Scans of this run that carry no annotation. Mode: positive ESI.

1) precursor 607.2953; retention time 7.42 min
	(57.071, 6)
	(69.070, 4)
	(89.060, 7)
	(116.968, 12)
	(133.086, 4)
	(195.037, 20)
	(217.018, 100)
	(218.021, 13)
	(242.106, 6)
	(243.089, 12)
	(326.163, 57)
	(413.266, 53)
	(590.410, 62)
	(591.418, 4)

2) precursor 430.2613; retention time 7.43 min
	(59.061, 22)
	(60.082, 2)
	(85.065, 3)
	(92.019, 4)
	(116.968, 50)
	(134.979, 3)
	(195.036, 41)
	(237.083, 39)
	(311.305, 3)
	(358.307, 100)
	(359.309, 9)
	(394.283, 9)
	(430.261, 47)

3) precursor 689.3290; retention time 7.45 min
	(55.034, 3)
	(92.023, 4)
	(98.097, 2)
	(156.138, 3)
	(195.036, 3)
	(217.018, 45)
	(495.299, 100)
	(496.302, 11)

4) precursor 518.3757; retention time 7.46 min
	(57.071, 5)
	(249.067, 29)
	(305.130, 50)
	(306.133, 4)
	(361.192, 100)
	(362.195, 7)
	(417.255, 38)
	(418.259, 3)
	(473.317, 67)
	(474.321, 7)
	(518.375, 9)

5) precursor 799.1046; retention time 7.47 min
	(184.073, 17)
	(217.018, 100)
	(326.378, 5)
	(411.046, 22)

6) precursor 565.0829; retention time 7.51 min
	(89.060, 8)
	(104.107, 4)
	(116.968, 61)
	(118.984, 4)
	(133.086, 4)
	(159.015, 3)
	(184.856, 4)
	(195.036, 100)
	(268.949, 6)
	(310.996, 4)
	(329.007, 9)
	(371.054, 69)
	(372.057, 3)
	(547.331, 3)

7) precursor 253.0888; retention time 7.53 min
	(59.061, 100)
	(81.070, 2)
	(90.916, 2)
	(92.020, 9)
	(108.927, 60)
	(116.968, 58)
	(126.937, 9)
	(132.963, 16)
	(134.977, 2)
	(150.956, 2)
	(168.984, 37)
	(193.003, 3)
	(195.036, 46)
	(211.031, 2)

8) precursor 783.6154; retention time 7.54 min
	(57.071, 3)
	(92.018, 3)
	(92.024, 4)
	(184.073, 26)
	(249.067, 33)
	(268.301, 5)
	(305.130, 53)
	(361.192, 100)
	(362.195, 7)
	(413.264, 6)
	(417.255, 35)
	(473.253, 3)
	(473.317, 64)
	(474.322, 6)

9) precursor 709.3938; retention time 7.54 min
	(116.968, 100)
	(134.978, 9)
	(152.990, 3)
	(195.036, 84)
	(237.083, 82)

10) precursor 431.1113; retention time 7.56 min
	(59.061, 9)
	(85.066, 3)
	(90.977, 2)
	(116.968, 100)
	(134.979, 5)
	(152.989, 3)
	(158.107, 2)
	(195.036, 80)
	(237.083, 75)
	(268.299, 3)
	(358.308, 14)
	(362.253, 3)

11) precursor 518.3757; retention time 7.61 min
	(57.071, 5)
	(249.067, 27)
	(305.130, 46)
	(306.134, 3)
	(361.192, 100)
	(362.196, 8)
	(417.255, 36)
	(418.258, 5)
	(473.317, 74)
	(474.320, 7)
	(518.376, 10)

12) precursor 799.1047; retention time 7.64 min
	(92.024, 4)
	(184.073, 10)
	(217.018, 100)
	(411.046, 22)

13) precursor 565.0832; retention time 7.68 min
	(89.060, 6)
	(104.107, 3)
	(116.968, 54)
	(118.984, 3)
	(133.086, 3)
	(159.015, 2)
	(184.856, 3)
	(195.036, 100)
	(196.040, 2)
	(268.949, 6)
	(310.996, 5)
	(329.006, 9)
	(371.054, 52)
	(372.056, 4)

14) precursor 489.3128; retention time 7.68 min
	(57.071, 16)
	(58.066, 3)
	(92.019, 9)
	(100.113, 37)
	(265.062, 76)
	(266.067, 3)
	(280.010, 2)
	(321.089, 4)
	(321.125, 60)
	(377.187, 100)
	(378.192, 5)
	(433.249, 43)
	(434.251, 3)
	(489.311, 31)

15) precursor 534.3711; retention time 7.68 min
	(57.071, 9)
	(59.061, 4)
	(61.935, 5)
	(88.076, 6)
	(92.024, 25)
	(265.061, 44)
	(282.996, 5)
	(305.132, 8)
	(321.125, 57)
	(377.187, 100)
	(433.249, 47)
	(489.312, 81)
	(509.220, 7)
	(534.368, 21)

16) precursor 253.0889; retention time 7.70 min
	(59.061, 100)
	(92.022, 5)
	(108.927, 44)
	(116.968, 49)
	(126.937, 3)
	(132.963, 10)
	(150.956, 3)
	(168.984, 27)
	(193.003, 3)
	(195.036, 47)
	(211.031, 4)

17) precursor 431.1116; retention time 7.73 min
	(59.061, 7)
	(90.977, 4)
	(92.021, 4)
	(116.968, 100)
	(134.979, 8)
	(195.036, 84)
	(237.083, 63)
	(268.299, 2)
	(269.305, 2)

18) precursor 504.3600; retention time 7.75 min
	(57.071, 13)
	(59.061, 30)
	(89.060, 4)
	(92.022, 15)
	(116.968, 19)
	(195.036, 30)
	(235.051, 61)
	(291.114, 58)
	(292.117, 4)
	(347.177, 99)
	(348.180, 14)
	(403.240, 29)
	(459.302, 56)
	(504.360, 100)

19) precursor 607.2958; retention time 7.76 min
	(81.070, 3)
	(86.097, 4)
	(89.060, 7)
	(92.020, 14)
	(116.968, 5)
	(133.086, 4)
	(184.073, 36)
	(195.036, 13)
	(217.018, 100)
	(218.021, 11)
	(301.141, 4)
	(324.271, 3)
	(413.265, 52)
	(414.270, 4)

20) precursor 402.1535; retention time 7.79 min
	(70.053, 16)
	(83.061, 15)
	(92.020, 9)
	(105.070, 11)
	(173.021, 12)
	(212.068, 11)
	(216.063, 8)
	(241.094, 19)
	(257.090, 5)
	(262.084, 8)
	(267.074, 9)
	(374.147, 100)
	(375.150, 11)
	(402.153, 14)

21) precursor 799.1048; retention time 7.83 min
	(92.019, 3)
	(92.025, 2)
	(184.073, 18)
	(217.018, 100)
	(411.047, 26)

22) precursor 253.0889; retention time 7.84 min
	(59.061, 100)
	(92.022, 5)
	(108.927, 35)
	(116.968, 48)
	(126.937, 6)
	(132.963, 9)
	(150.955, 3)
	(168.984, 26)
	(193.003, 3)
	(195.036, 43)
	(211.031, 4)

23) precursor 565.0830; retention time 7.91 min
	(89.060, 7)
	(116.968, 59)
	(118.984, 3)
	(133.086, 3)
	(134.979, 2)
	(152.989, 2)
	(159.015, 3)
	(184.856, 3)
	(195.036, 100)
	(268.950, 6)
	(310.996, 5)
	(329.006, 7)
	(371.054, 51)
	(372.057, 2)

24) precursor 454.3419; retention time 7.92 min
	(59.061, 3)
	(89.060, 2)
	(92.020, 8)
	(301.141, 12)
	(404.349, 7)
	(413.266, 100)
	(414.269, 9)
	(418.365, 50)
	(419.367, 6)
	(454.342, 26)

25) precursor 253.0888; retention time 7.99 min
	(59.061, 100)
	(108.927, 40)
	(116.968, 46)
	(126.937, 6)
	(132.963, 11)
	(150.956, 3)
	(168.984, 25)
	(193.003, 3)
	(195.036, 46)
	(211.031, 3)

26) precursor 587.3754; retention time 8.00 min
	(116.968, 41)
	(117.971, 3)
	(195.036, 42)
	(196.039, 11)
	(197.842, 3)
	(217.018, 100)
	(380.755, 3)
	(393.038, 31)
	(393.345, 19)
	(394.038, 5)

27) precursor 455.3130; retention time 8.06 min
	(57.071, 4)
	(92.019, 7)
	(92.024, 6)
	(106.063, 4)
	(129.054, 4)
	(188.160, 3)
	(255.189, 3)
	(294.719, 4)
	(301.140, 6)
	(354.783, 3)
	(413.266, 100)
	(414.270, 50)
	(418.364, 6)
	(455.310, 73)

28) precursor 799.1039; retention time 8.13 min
	(184.073, 17)
	(217.018, 100)
	(411.047, 29)

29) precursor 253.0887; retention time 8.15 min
	(59.061, 100)
	(92.023, 4)
	(108.927, 37)
	(116.968, 53)
	(126.937, 6)
	(132.963, 11)
	(150.956, 5)
	(168.984, 24)
	(195.036, 41)

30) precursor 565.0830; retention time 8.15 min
	(89.060, 7)
	(116.968, 63)
	(118.984, 3)
	(133.065, 4)
	(133.086, 4)
	(159.015, 3)
	(184.856, 3)
	(195.036, 100)
	(203.143, 2)
	(268.949, 6)
	(310.997, 4)
	(329.007, 8)
	(371.054, 64)
	(372.057, 3)

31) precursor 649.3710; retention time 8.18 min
	(73.029, 3)
	(92.021, 3)
	(149.811, 2)
	(184.073, 4)
	(197.871, 2)
	(217.018, 4)
	(283.011, 70)
	(311.304, 4)
	(321.816, 2)
	(649.371, 100)

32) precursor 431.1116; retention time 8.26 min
	(57.071, 4)
	(59.061, 7)
	(92.019, 8)
	(116.968, 100)
	(134.096, 33)
	(134.979, 10)
	(152.989, 4)
	(177.102, 10)
	(195.036, 98)
	(237.083, 93)
	(238.087, 4)
	(263.081, 6)
	(319.145, 12)
	(375.207, 17)

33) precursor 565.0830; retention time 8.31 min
	(89.060, 6)
	(116.968, 67)
	(118.984, 4)
	(133.086, 3)
	(134.979, 3)
	(159.015, 3)
	(184.856, 3)
	(195.036, 100)
	(268.949, 7)
	(310.996, 5)
	(329.007, 8)
	(371.054, 57)
	(372.056, 3)
	(547.328, 3)

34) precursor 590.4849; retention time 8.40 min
	(116.968, 86)
	(134.979, 9)
	(152.989, 2)
	(195.036, 93)
	(237.083, 100)
	(238.086, 5)
	(354.409, 28)
	(355.412, 5)

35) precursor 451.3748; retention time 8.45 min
	(60.052, 1)
	(60.082, 22)
	(69.071, 1)
	(89.060, 6)
	(92.021, 6)
	(149.023, 5)
	(155.070, 3)
	(195.125, 2)
	(230.080, 1)
	(271.294, 1)
	(293.840, 2)
	(371.910, 2)
	(451.375, 100)

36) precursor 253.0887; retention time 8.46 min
	(59.061, 100)
	(92.021, 5)
	(108.927, 37)
	(116.968, 50)
	(126.937, 6)
	(132.963, 10)
	(150.956, 2)
	(168.984, 21)
	(193.003, 4)
	(195.036, 39)
	(211.031, 2)

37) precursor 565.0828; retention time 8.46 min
	(89.060, 8)
	(116.968, 55)
	(118.984, 3)
	(133.086, 4)
	(184.856, 2)
	(195.036, 100)
	(268.949, 5)
	(310.996, 5)
	(329.007, 8)
	(353.042, 3)
	(354.408, 7)
	(371.054, 65)
	(372.059, 5)
	(547.333, 3)

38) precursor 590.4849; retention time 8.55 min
	(116.968, 82)
	(134.978, 9)
	(152.989, 3)
	(195.036, 97)
	(196.039, 2)
	(237.083, 100)
	(238.087, 4)
	(354.409, 27)
	(355.413, 5)

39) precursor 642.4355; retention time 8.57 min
	(73.029, 3)
	(105.070, 90)
	(106.073, 3)
	(116.968, 74)
	(195.036, 100)
	(196.040, 10)
	(625.408, 9)

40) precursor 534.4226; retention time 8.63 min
	(116.968, 67)
	(134.979, 2)
	(195.036, 100)
	(196.040, 2)
	(340.393, 21)
	(341.396, 2)

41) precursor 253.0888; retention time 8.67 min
	(59.061, 100)
	(98.985, 2)
	(108.927, 51)
	(116.968, 56)
	(126.937, 7)
	(132.963, 15)
	(134.979, 2)
	(150.956, 5)
	(150.973, 2)
	(168.984, 37)
	(193.002, 6)
	(195.036, 46)

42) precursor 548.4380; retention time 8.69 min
	(57.071, 2)
	(100.112, 5)
	(116.968, 7)
	(195.036, 11)
	(354.409, 100)
	(355.412, 14)

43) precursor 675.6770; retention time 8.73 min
	(60.082, 3)
	(69.071, 3)
	(83.086, 3)
	(86.097, 15)
	(87.100, 3)
	(97.102, 2)
	(125.000, 9)
	(184.073, 100)
	(185.077, 18)
	(186.078, 5)
	(338.341, 14)

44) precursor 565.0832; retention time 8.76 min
	(89.060, 9)
	(116.968, 62)
	(118.984, 3)
	(133.086, 3)
	(134.978, 4)
	(159.015, 3)
	(184.856, 4)
	(192.897, 3)
	(195.036, 100)
	(268.949, 7)
	(310.996, 7)
	(329.006, 8)
	(371.054, 67)
	(372.057, 4)

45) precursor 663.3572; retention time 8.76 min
	(57.071, 4)
	(59.061, 3)
	(92.022, 3)
	(217.018, 100)
	(218.022, 2)
	(296.892, 2)
	(327.077, 13)
	(383.140, 14)
	(439.203, 16)
	(469.327, 57)
	(470.332, 5)
	(495.267, 24)
	(551.325, 10)
	(607.390, 10)

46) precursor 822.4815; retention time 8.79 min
	(57.071, 1)
	(86.097, 5)
	(92.024, 4)
	(125.000, 1)
	(146.982, 2)
	(184.073, 18)
	(375.289, 1)
	(459.349, 1)
	(550.455, 1)
	(639.491, 3)
	(822.480, 100)

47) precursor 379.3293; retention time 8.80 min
	(83.022, 100)
	(89.060, 5)
	(92.019, 4)
	(92.024, 3)
	(97.102, 3)
	(133.086, 2)
	(319.297, 20)
	(338.341, 4)
	(379.329, 63)

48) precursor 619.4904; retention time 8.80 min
	(59.061, 2)
	(103.985, 2)
	(116.968, 1)
	(337.235, 6)
	(338.239, 5)
	(339.250, 54)
	(340.197, 1)
	(382.439, 1)
	(383.449, 1)
	(397.414, 1)
	(494.880, 1)
	(619.498, 100)

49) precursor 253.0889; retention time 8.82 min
	(59.061, 100)
	(108.927, 14)
	(116.968, 38)
	(132.963, 3)
	(168.984, 8)
	(195.036, 45)

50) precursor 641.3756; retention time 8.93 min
	(116.968, 71)
	(134.978, 3)
	(152.989, 2)
	(195.036, 100)
	(196.039, 3)
	(361.232, 12)

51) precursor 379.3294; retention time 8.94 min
	(73.029, 3)
	(83.022, 100)
	(89.060, 3)
	(92.020, 6)
	(92.026, 3)
	(296.331, 2)
	(319.296, 20)
	(338.340, 3)
	(379.330, 60)

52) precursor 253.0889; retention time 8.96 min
	(59.061, 100)
	(108.927, 40)
	(116.968, 49)
	(126.937, 6)
	(132.963, 10)
	(168.984, 25)
	(195.036, 44)
	(211.031, 4)

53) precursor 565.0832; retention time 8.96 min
	(89.060, 11)
	(92.023, 3)
	(116.968, 58)
	(118.984, 4)
	(133.086, 5)
	(159.015, 3)
	(184.856, 3)
	(195.036, 100)
	(196.039, 3)
	(268.950, 6)
	(310.996, 5)
	(329.008, 9)
	(371.054, 67)
	(372.057, 3)

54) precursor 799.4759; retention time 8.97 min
	(86.097, 8)
	(125.000, 4)
	(184.073, 45)
	(185.077, 4)
	(217.018, 43)
	(237.049, 29)
	(268.300, 3)
	(283.010, 30)
	(293.128, 5)
	(397.261, 4)
	(411.047, 13)
	(489.178, 11)
	(782.448, 6)
	(799.475, 100)

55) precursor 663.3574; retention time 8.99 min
	(57.071, 3)
	(71.937, 2)
	(217.018, 100)
	(243.855, 2)
	(327.077, 11)
	(383.141, 12)
	(439.202, 17)
	(451.196, 2)
	(469.329, 60)
	(470.330, 4)
	(495.265, 29)
	(551.328, 4)
	(597.438, 3)
	(607.387, 12)

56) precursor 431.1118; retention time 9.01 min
	(72.920, 2)
	(85.065, 16)
	(90.977, 9)
	(92.021, 6)
	(116.968, 100)
	(134.979, 10)
	(152.989, 3)
	(195.036, 94)
	(226.951, 3)
	(237.083, 67)
	(260.845, 2)
	(268.279, 2)
	(409.026, 3)

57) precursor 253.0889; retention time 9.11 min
	(59.061, 100)
	(108.927, 50)
	(116.968, 51)
	(126.937, 7)
	(132.963, 13)
	(150.956, 2)
	(168.984, 31)
	(195.036, 45)
	(211.031, 5)

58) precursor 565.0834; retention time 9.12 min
	(89.060, 7)
	(116.968, 59)
	(118.984, 4)
	(133.086, 5)
	(159.015, 2)
	(184.856, 3)
	(195.036, 100)
	(268.950, 6)
	(310.997, 5)
	(329.007, 9)
	(353.044, 3)
	(371.054, 62)
	(372.057, 2)
	(547.331, 3)

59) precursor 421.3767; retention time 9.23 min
	(57.071, 3)
	(71.086, 5)
	(83.022, 5)
	(85.101, 3)
	(89.060, 4)
	(90.977, 4)
	(92.019, 6)
	(92.024, 6)
	(149.023, 4)
	(177.805, 3)
	(204.839, 3)
	(314.383, 4)
	(376.258, 5)
	(421.377, 100)

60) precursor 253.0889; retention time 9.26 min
	(59.061, 100)
	(92.023, 3)
	(108.927, 36)
	(116.968, 44)
	(126.937, 7)
	(132.963, 12)
	(150.956, 4)
	(168.984, 28)
	(193.003, 2)
	(195.036, 42)
	(211.031, 2)

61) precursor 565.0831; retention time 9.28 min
	(89.060, 7)
	(116.968, 60)
	(118.984, 4)
	(133.086, 3)
	(134.978, 2)
	(159.015, 3)
	(184.856, 3)
	(195.036, 100)
	(268.949, 7)
	(310.997, 5)
	(329.007, 10)
	(353.043, 3)
	(371.054, 67)
	(372.057, 4)

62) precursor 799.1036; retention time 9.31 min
	(92.019, 5)
	(184.073, 19)
	(217.018, 100)
	(411.047, 32)

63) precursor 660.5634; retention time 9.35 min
	(92.023, 3)
	(116.968, 10)
	(184.074, 3)
	(195.036, 12)
	(237.083, 13)
	(424.487, 100)
	(425.491, 12)

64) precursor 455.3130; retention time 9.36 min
	(53.918, 2)
	(57.071, 4)
	(71.086, 3)
	(89.060, 4)
	(92.022, 4)
	(129.900, 3)
	(178.101, 3)
	(216.933, 3)
	(301.141, 4)
	(413.266, 100)
	(414.272, 44)
	(427.108, 3)
	(455.310, 68)

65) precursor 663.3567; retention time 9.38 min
	(57.071, 7)
	(217.018, 100)
	(326.342, 6)
	(327.078, 24)
	(383.140, 22)
	(425.488, 8)
	(426.492, 20)
	(439.202, 33)
	(447.204, 5)
	(469.327, 61)
	(470.328, 5)
	(495.266, 47)
	(551.328, 8)
	(607.390, 8)

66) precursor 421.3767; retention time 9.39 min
	(57.071, 4)
	(61.886, 3)
	(71.086, 6)
	(83.022, 3)
	(92.022, 16)
	(122.137, 3)
	(149.024, 4)
	(195.123, 3)
	(225.934, 3)
	(241.158, 4)
	(306.720, 3)
	(318.313, 4)
	(376.259, 13)
	(421.376, 100)

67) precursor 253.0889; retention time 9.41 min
	(59.061, 100)
	(108.927, 44)
	(116.968, 53)
	(126.937, 7)
	(132.963, 11)
	(150.956, 4)
	(150.973, 2)
	(168.984, 28)
	(195.036, 42)

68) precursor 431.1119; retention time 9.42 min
	(85.065, 2)
	(90.977, 7)
	(92.022, 3)
	(116.968, 100)
	(134.978, 9)
	(167.070, 2)
	(195.036, 85)
	(226.951, 2)
	(237.082, 72)

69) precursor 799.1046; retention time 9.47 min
	(92.019, 4)
	(184.073, 14)
	(217.018, 100)
	(218.022, 2)
	(411.047, 28)

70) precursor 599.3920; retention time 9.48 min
	(52.895, 4)
	(52.967, 4)
	(58.066, 10)
	(73.029, 12)
	(75.025, 5)
	(81.071, 7)
	(89.060, 6)
	(92.021, 9)
	(129.053, 6)
	(133.085, 6)
	(138.974, 6)
	(511.544, 5)
	(599.389, 100)

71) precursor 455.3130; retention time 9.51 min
	(57.071, 3)
	(70.100, 3)
	(71.086, 5)
	(85.102, 4)
	(92.022, 14)
	(171.007, 3)
	(189.015, 7)
	(207.006, 4)
	(301.138, 11)
	(333.148, 4)
	(413.266, 100)
	(414.269, 46)
	(415.275, 5)
	(455.311, 80)

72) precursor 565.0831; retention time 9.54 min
	(89.060, 8)
	(116.968, 61)
	(118.984, 4)
	(133.086, 5)
	(134.979, 3)
	(184.856, 3)
	(195.036, 100)
	(196.040, 2)
	(268.949, 7)
	(310.996, 6)
	(329.008, 11)
	(353.044, 3)
	(371.054, 62)
	(372.058, 3)

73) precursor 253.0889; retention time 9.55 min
	(59.061, 100)
	(108.927, 40)
	(116.968, 51)
	(126.937, 6)
	(132.963, 11)
	(150.955, 5)
	(168.984, 30)
	(195.036, 42)
	(211.031, 2)

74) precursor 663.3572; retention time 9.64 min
	(57.071, 7)
	(86.097, 18)
	(92.020, 12)
	(125.000, 7)
	(184.073, 100)
	(185.077, 15)
	(217.018, 44)
	(327.078, 11)
	(383.140, 11)
	(439.202, 11)
	(469.328, 32)
	(470.331, 3)
	(495.267, 17)
	(607.389, 9)

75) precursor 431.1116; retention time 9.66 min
	(85.065, 2)
	(90.977, 6)
	(116.968, 100)
	(134.978, 3)
	(152.990, 2)
	(195.036, 79)
	(237.083, 76)

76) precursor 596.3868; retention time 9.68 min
	(57.071, 10)
	(92.019, 12)
	(100.112, 6)
	(116.968, 16)
	(195.036, 19)
	(280.264, 5)
	(327.077, 67)
	(383.141, 55)
	(439.202, 100)
	(440.205, 7)
	(495.266, 43)
	(551.329, 77)
	(552.333, 9)
	(596.382, 24)

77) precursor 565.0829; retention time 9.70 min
	(89.060, 7)
	(116.968, 57)
	(118.984, 3)
	(133.086, 4)
	(159.015, 3)
	(184.856, 3)
	(195.036, 100)
	(268.950, 7)
	(310.996, 5)
	(329.007, 9)
	(353.042, 3)
	(370.403, 9)
	(371.054, 72)
	(372.057, 4)

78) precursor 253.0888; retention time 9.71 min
	(59.061, 100)
	(108.927, 43)
	(116.968, 53)
	(126.937, 7)
	(132.963, 14)
	(150.956, 4)
	(168.984, 33)
	(193.003, 4)
	(195.036, 44)
	(211.031, 5)

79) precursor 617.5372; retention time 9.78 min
	(57.071, 5)
	(92.019, 3)
	(92.025, 2)
	(104.107, 17)
	(125.071, 2)
	(126.054, 3)
	(208.145, 6)
	(209.128, 15)
	(218.129, 8)
	(292.202, 34)
	(554.464, 5)
	(572.478, 100)
	(573.482, 17)
	(617.538, 19)

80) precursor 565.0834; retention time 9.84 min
	(89.060, 9)
	(116.968, 60)
	(118.984, 4)
	(133.086, 3)
	(159.015, 3)
	(184.856, 3)
	(195.036, 100)
	(268.949, 7)
	(310.996, 6)
	(329.007, 9)
	(353.043, 3)
	(370.404, 6)
	(371.054, 70)
	(372.057, 5)

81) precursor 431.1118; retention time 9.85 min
	(90.977, 6)
	(92.022, 3)
	(116.968, 100)
	(134.979, 11)
	(195.036, 100)
	(237.083, 59)

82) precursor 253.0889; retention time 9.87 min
	(59.061, 100)
	(90.916, 2)
	(108.927, 43)
	(116.968, 53)
	(126.937, 7)
	(132.963, 13)
	(150.956, 4)
	(168.984, 30)
	(193.003, 5)
	(195.036, 44)

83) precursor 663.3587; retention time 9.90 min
	(57.071, 5)
	(149.192, 3)
	(174.835, 3)
	(184.073, 4)
	(195.035, 3)
	(217.018, 100)
	(327.078, 13)
	(383.141, 15)
	(439.202, 16)
	(469.328, 66)
	(470.330, 5)
	(495.266, 29)
	(551.323, 6)
	(607.389, 14)

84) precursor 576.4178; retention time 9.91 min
	(57.071, 10)
	(251.047, 64)
	(252.050, 3)
	(307.109, 64)
	(308.113, 3)
	(363.172, 100)
	(363.218, 2)
	(364.174, 10)
	(419.235, 35)
	(420.236, 4)
	(475.297, 64)
	(476.300, 8)
	(520.355, 62)
	(521.359, 9)

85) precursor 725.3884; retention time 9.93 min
	(86.097, 4)
	(116.968, 65)
	(134.979, 2)
	(152.989, 2)
	(184.073, 21)
	(195.036, 100)

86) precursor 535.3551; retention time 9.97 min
	(57.071, 13)
	(88.076, 2)
	(251.046, 79)
	(252.050, 3)
	(307.109, 65)
	(308.113, 4)
	(363.172, 100)
	(364.175, 7)
	(419.234, 49)
	(420.239, 5)
	(475.297, 48)
	(476.302, 5)

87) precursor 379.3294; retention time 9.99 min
	(57.070, 3)
	(73.029, 4)
	(83.022, 100)
	(89.060, 4)
	(92.018, 4)
	(92.024, 5)
	(116.968, 3)
	(243.068, 2)
	(264.268, 3)
	(296.331, 4)
	(297.000, 2)
	(319.297, 22)
	(320.300, 3)
	(379.329, 58)

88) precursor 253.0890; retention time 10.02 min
	(59.061, 100)
	(108.927, 6)
	(116.968, 38)
	(168.984, 3)
	(195.036, 42)

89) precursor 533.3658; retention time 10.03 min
	(59.061, 14)
	(116.968, 51)
	(134.978, 4)
	(195.036, 100)
	(235.078, 44)
	(475.313, 13)

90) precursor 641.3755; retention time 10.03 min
	(111.092, 17)
	(116.968, 64)
	(134.979, 3)
	(195.036, 100)
	(196.040, 3)
	(361.232, 11)
	(599.427, 9)
	(600.430, 6)

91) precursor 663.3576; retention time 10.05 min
	(57.071, 3)
	(59.061, 6)
	(92.020, 6)
	(184.074, 8)
	(217.018, 100)
	(218.022, 3)
	(327.079, 10)
	(383.141, 9)
	(439.204, 12)
	(469.329, 65)
	(470.332, 7)
	(495.264, 19)
	(551.328, 6)
	(607.388, 9)

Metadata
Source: Homo sapiens
MS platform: Q-Exactive MS
Study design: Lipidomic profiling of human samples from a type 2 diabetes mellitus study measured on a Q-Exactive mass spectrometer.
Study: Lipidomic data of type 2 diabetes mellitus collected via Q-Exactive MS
